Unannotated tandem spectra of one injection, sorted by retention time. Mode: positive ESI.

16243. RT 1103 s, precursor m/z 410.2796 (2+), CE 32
184.0735 100
385.7610 50
385.2617 33
293.1518 26
384.7598 21
294.1599 14
86.0965 13
394.7658 12
259.0020 9
401.7747 8
300.1598 8
264.2693 6
524.2802 6
293.6535 6
125.0002 5
256.0013 4
104.1069 4
394.2665 4
286.1433 3
57.0703 3
93.0700 3
294.6626 3
81.0698 3
95.0851 3

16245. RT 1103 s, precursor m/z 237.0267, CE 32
108.9593 100
223.0637 72
106.9437 51
71.0491 26
222.9547 20
191.0199 19
207.0674 17
148.9718 14
73.0466 14
209.0332 14
150.9899 13
126.9694 13
94.9440 12
76.9323 11
161.0095 10
122.9735 10
160.9746 10
205.0013 9
146.9940 9
120.9578 9
107.0511 8
177.0038 8
93.9350 7
158.9935 7
85.0642 7
189.0048 7
132.9782 6
190.9838 6
144.9779 6
225.0788 6
60.9382 6
116.9844 5
173.0094 5
207.0307 5
101.0949 5
130.9997 5

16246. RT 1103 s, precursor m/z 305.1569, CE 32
305.1576 100
220.8838 66
218.8681 54
202.8733 46
201.8654 20
290.9622 19
219.8746 18
67.9350 17
203.8793 14
51.9403 11
234.8996 11
242.9054 9
216.8892 8
221.8854 6
84.9377 6
230.8673 5
217.8557 5
184.8618 4
102.9482 3
232.8857 3
276.8531 3
272.9532 3
200.8578 3
277.8518 3
185.8714 3
183.8560 3
83.9294 2
236.8782 2
291.9617 2
68.9426 2

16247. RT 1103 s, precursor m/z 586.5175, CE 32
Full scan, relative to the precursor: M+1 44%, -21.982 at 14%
586.5177 100
65.1646 3
65.1718 2
252.3202 2
60.0698 1

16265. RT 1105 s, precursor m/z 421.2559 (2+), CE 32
478.3281 100
86.0963 48
184.0759 40
364.1792 27
479.3377 22
163.0162 18
528.3532 15
125.0007 13
402.5440 9
353.6751 9
113.9468 8

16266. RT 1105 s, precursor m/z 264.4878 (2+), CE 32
227.4517 100
234.4591 49
236.4570 44
227.9516 38
220.4433 27
243.4643 18
146.9745 17
289.9180 16
236.9568 15
229.4488 14
234.9593 13
96.9375 11
128.9635 8
74.9376 8
220.9454 7
209.8763 7
241.8613 7
243.9644 7
218.4461 7
271.9070 7
208.8830 6
210.8797 6
135.9698 6
218.9520 5
57.9349 5
229.9500 5
203.8802 5
211.4405 5
144.9584 4
72.9372 4
226.9533 4
114.9484 4
201.8653 4
219.8738 4
193.8800 3
206.8680 3

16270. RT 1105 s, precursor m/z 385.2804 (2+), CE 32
184.0737 100
376.2712 35
181.0703 27
266.9857 26
86.0963 26
365.9066 23
163.0605 21
376.7721 17
356.8742 14
262.8792 14
113.9576 12
127.4969 11
61.5657 11
57.0701 10
180.9535 10
72.9364 10
60.5024 9

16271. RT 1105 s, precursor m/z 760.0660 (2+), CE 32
184.0736 100
598.8919 17
185.0770 11
599.8971 7
439.9150 7
125.0002 7
757.8641 5
596.9045 3

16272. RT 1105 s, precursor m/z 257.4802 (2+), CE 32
210.9714 100
196.9556 71
180.9617 68
202.8856 49
194.9779 45
217.8814 44
125.0278 44
224.9878 39
218.8812 35
227.4520 19
197.9574 18
219.8803 17
147.1178 15
236.4570 15
140.0684 15
214.9676 15
161.1322 14
242.9999 13
146.9760 13
225.0719 13
216.8811 12
203.8822 12
67.9351 11
229.9576 11
51.9401 11
166.9467 11
182.9411 10
102.9489 10
87.0798 10
211.9756 9
199.8751 9
200.8966 8
201.8908 8
342.7112 8
169.0865 8
220.8908 8

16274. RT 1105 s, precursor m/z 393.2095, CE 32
393.2064 100
384.2663 8
256.0021 4
184.0744 3
384.7582 2
349.4110 2
149.0586 2
266.9818 2
383.7582 2
86.0959 2
67.0554 2
104.1078 2
302.9500 2
95.0858 1
349.9051 1
101.1002 1

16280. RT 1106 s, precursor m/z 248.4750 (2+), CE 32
227.4520 100
236.4580 44
220.4437 42
159.0643 39
227.9520 28
188.0229 28
146.9748 28
289.9192 25
96.9379 21
229.4505 18
233.1542 18
234.0298 17
189.0082 16
302.8122 14
99.0445 13
234.4606 12
128.9635 12
217.0109 12
109.1009 11
95.0853 11
235.0172 10
233.1008 10
271.9109 9
308.9548 9
135.1176 9
114.9472 9
73.4728 9
159.0403 9
51.9395 8
51.2559 8
90.5572 8

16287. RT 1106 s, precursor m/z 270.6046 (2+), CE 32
228.9398 100
229.9396 55
140.9843 45
200.8970 35
321.0017 35
279.9609 32
155.9617 29
293.9778 29
306.9856 28
177.0211 28
243.9271 28
169.0158 24
191.0386 24
157.0159 24
218.8918 24
183.0325 23
214.9126 23
216.8881 21
203.0376 21
165.0212 20
307.9909 19
217.0521 19
210.9331 18
205.0527 18
247.9501 18
131.0010 17
292.9757 17
335.0190 16
322.0075 16
151.0060 16
199.8891 16
153.9918 16
347.0191 15
496.1537 15
179.0373 15
173.9139 15

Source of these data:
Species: Homo sapiens
Acquired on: Thermo Q Exactive HF-X Orbitrap
Birth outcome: Not-live birth
Clinical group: low semen quality
Material: seminal plasma
Sample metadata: seminal quality: LSQ; chromatography: Reversed phase; Acquity UPLC HSS T3 C18 (100 x 2.1mm, 1.8um)
Study: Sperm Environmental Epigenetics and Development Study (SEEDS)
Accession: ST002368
